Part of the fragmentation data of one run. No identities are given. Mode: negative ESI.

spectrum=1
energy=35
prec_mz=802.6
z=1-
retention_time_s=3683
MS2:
666.3; 3
740.3; 100
741.5; 51
742.4; 77
743.5; 13
//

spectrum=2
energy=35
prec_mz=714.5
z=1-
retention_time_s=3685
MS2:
255.2; 27
256.2; 3
279.2; 100
280.2; 20
452.3; 18
669.0; 3
//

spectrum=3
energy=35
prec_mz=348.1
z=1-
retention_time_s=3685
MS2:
207.0; 100
208.1; 5
278.8; 4
280.9; 4
290.9; 32
304.0; 100
305.1; 9
//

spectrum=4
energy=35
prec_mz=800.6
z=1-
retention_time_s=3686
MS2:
664.6; 3
730.5; 6
740.3; 100
741.4; 27
752.7; 3
753.7; 2
754.8; 3
//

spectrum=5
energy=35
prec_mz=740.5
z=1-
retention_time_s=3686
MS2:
277.1; 8
279.2; 77
280.2; 17
281.2; 100
282.3; 16
476.2; 15
478.3; 11
630.9; 7
672.9; 12
693.7; 10
//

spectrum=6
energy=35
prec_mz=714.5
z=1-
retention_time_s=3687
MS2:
255.2; 33
256.2; 4
279.2; 100
280.2; 21
452.2; 24
644.5; 3
//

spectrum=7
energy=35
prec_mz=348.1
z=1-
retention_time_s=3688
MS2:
207.0; 100
208.1; 5
278.9; 5
281.1; 4
290.9; 36
304.0; 100
305.1; 9
//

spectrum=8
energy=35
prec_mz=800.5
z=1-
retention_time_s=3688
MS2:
714.3; 2
730.4; 5
738.5; 2
740.3; 100
741.3; 24
752.7; 3
753.8; 2
754.8; 3
//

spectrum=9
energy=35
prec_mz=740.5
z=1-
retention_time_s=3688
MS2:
277.1; 12
279.2; 81
280.3; 18
281.2; 100
282.3; 20
476.2; 21
478.3; 8
693.6; 10
697.4; 9
720.9; 9
//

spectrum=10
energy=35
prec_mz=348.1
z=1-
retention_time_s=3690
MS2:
207.0; 88
208.1; 4
278.8; 5
290.9; 31
304.0; 100
305.1; 6
//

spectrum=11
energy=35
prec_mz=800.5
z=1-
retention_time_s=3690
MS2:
730.4; 4
731.3; 3
732.4; 2
740.3; 100
741.3; 22
752.8; 3
754.4; 3
755.1; 3
//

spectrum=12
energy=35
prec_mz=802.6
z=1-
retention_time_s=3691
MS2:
664.5; 3
733.6; 2
740.3; 100
741.3; 45
742.3; 78
743.4; 17
754.7; 3
755.8; 3
756.5; 3
//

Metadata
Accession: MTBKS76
